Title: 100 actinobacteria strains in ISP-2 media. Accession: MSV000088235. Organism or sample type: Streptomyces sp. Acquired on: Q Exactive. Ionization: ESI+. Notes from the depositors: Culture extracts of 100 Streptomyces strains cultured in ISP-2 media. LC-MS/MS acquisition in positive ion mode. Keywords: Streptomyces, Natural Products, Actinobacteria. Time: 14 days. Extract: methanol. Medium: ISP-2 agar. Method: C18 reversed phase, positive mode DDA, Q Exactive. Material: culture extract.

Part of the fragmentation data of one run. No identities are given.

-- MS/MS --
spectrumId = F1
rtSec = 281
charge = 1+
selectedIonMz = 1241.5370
128.071 → 0.07
272.125 → 0.07
301.137 → 0.05
319.162 → 0.23
329.148 → 0.22
341.146 → 0.09
358.173 → 0.44
385.172 → 0.06
429.210 → 0.06
430.194 → 0.07
447.221 → 0.33
456.210 → 0.06
483.220 → 0.10
484.205 → 0.67
485.207 → 0.06
501.231 → 0.47
573.251 → 0.10
590.279 → 1.00
591.282 → 0.10
669.273 → 0.15
686.301 → 0.16
775.348 → 0.32

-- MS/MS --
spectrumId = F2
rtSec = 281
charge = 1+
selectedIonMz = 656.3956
173.129 → 0.25
183.149 → 0.04
201.124 → 0.21
217.119 → 1.00
218.122 → 0.04
231.134 → 0.28
271.165 → 0.04
291.171 → 0.05
298.176 → 0.04
305.186 → 0.10
309.181 → 0.07
316.187 → 0.19
323.197 → 0.08
330.202 → 0.07
376.260 → 0.04
394.271 → 0.05
404.255 → 0.04
417.235 → 0.12
422.266 → 0.06
431.251 → 0.04
482.262 → 0.04
638.338 → 0.05

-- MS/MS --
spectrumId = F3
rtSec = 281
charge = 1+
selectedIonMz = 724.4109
525.326 → 0.01
609.385 → 0.01
635.363 → 0.04
636.360 → 0.01
653.374 → 0.14
654.377 → 0.02
680.381 → 0.03
681.384 → 0.01
706.401 → 0.07
707.404 → 0.01
724.411 → 1.00

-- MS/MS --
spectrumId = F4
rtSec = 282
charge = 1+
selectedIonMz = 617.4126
169.134 → 0.06
173.129 → 0.06
187.144 → 0.46
201.124 → 0.16
215.139 → 0.28
219.134 → 0.06
231.171 → 0.06
233.150 → 0.06
250.181 → 0.07
268.191 → 0.12
293.186 → 0.11
319.202 → 0.09
333.218 → 1.00
334.221 → 0.11
337.213 → 0.08
351.228 → 0.96
352.232 → 0.11
399.286 → 0.05
418.307 → 0.29
436.318 → 0.08
446.302 → 0.08
464.313 → 0.27

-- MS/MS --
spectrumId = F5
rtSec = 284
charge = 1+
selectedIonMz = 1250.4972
233.150 → 0.05
351.228 → 0.02
369.239 → 0.02
464.313 → 0.04
482.323 → 0.04
500.333 → 0.04
683.298 → 0.11
868.367 → 1.00
869.370 → 0.13

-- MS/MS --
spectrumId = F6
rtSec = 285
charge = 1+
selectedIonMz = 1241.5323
128.071 → 0.09
185.093 → 0.05
272.124 → 0.11
319.162 → 0.28
329.148 → 0.29
341.146 → 0.15
358.172 → 0.52
385.173 → 0.08
430.192 → 0.06
447.220 → 0.40
466.194 → 0.07
483.220 → 0.11
484.204 → 0.79
485.207 → 0.05
501.231 → 0.48
572.270 → 0.05
573.251 → 0.12
590.279 → 1.00
591.281 → 0.07
669.273 → 0.19
686.299 → 0.12
775.347 → 0.27

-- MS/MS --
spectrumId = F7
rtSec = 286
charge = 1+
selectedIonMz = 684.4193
153.091 → 0.13
155.118 → 0.06
167.082 → 0.08
173.129 → 0.31
187.144 → 0.06
201.123 → 0.13
217.119 → 0.51
231.134 → 0.19
238.155 → 0.05
250.180 → 0.08
254.139 → 0.08
268.191 → 0.08
307.202 → 0.07
316.187 → 0.09
319.202 → 0.10
333.218 → 1.00
334.221 → 0.09
337.212 → 0.06
351.228 → 0.51
404.291 → 0.24
422.302 → 0.09
450.297 → 0.11

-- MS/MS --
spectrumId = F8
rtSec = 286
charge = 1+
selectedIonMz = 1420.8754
173.129 → 0.13
201.123 → 0.23
217.119 → 0.39
219.134 → 1.00
268.191 → 0.23
286.202 → 0.04
316.187 → 0.14
333.218 → 0.16
351.228 → 0.36
369.239 → 0.20
387.249 → 0.05
417.235 → 0.40
422.302 → 0.09
424.281 → 0.05
440.312 → 0.08
450.297 → 0.88
451.300 → 0.04
468.307 → 0.78
469.311 → 0.04
486.318 → 0.70
666.408 → 0.09
684.418 → 0.06

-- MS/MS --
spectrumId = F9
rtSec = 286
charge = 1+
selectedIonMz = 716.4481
173.129 → 0.27
187.108 → 0.50
187.144 → 0.61
201.123 → 0.28
215.139 → 0.44
217.119 → 1.00
217.155 → 0.22
231.134 → 0.69
233.150 → 0.47
268.191 → 0.39
272.176 → 0.33
300.170 → 0.45
318.203 → 0.46
319.202 → 0.30
330.203 → 0.33
333.218 → 0.51
337.212 → 0.30
351.228 → 0.61
365.207 → 0.55
369.238 → 0.24
383.218 → 0.25
464.312 → 0.22

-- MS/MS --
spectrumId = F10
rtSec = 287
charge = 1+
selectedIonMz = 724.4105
201.123 → 0.01
525.326 → 0.01
525.365 → 0.01
609.345 → 0.01
609.385 → 0.01
635.363 → 0.01
636.344 → 0.01
653.374 → 0.15
654.377 → 0.03
680.380 → 0.03
706.401 → 0.03
707.405 → 0.01
724.411 → 1.00

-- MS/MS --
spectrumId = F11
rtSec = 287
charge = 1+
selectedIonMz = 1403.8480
173.129 → 0.27
187.144 → 0.05
201.123 → 0.38
217.119 → 0.60
219.134 → 1.00
250.181 → 0.05
268.191 → 0.35
286.201 → 0.09
316.187 → 0.15
333.218 → 0.26
351.228 → 0.53
369.239 → 0.31
387.249 → 0.07
417.235 → 0.32
422.301 → 0.12
424.281 → 0.05
440.313 → 0.08
450.297 → 0.75
451.300 → 0.06
468.307 → 0.54
486.318 → 0.28
666.407 → 0.09

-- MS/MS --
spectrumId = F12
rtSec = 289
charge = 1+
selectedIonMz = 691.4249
187.144 → 0.32
215.139 → 0.24
216.160 → 0.05
217.119 → 0.51
226.144 → 0.16
244.155 → 0.12
283.165 → 0.08
309.181 → 0.97
310.184 → 0.09
323.197 → 0.06
327.192 → 1.00
328.195 → 0.08
330.203 → 0.16
341.207 → 0.05
345.202 → 0.10
394.270 → 0.20
412.281 → 0.06
422.265 → 0.12
431.250 → 0.12
440.276 → 0.29
458.286 → 0.04
638.378 → 0.04
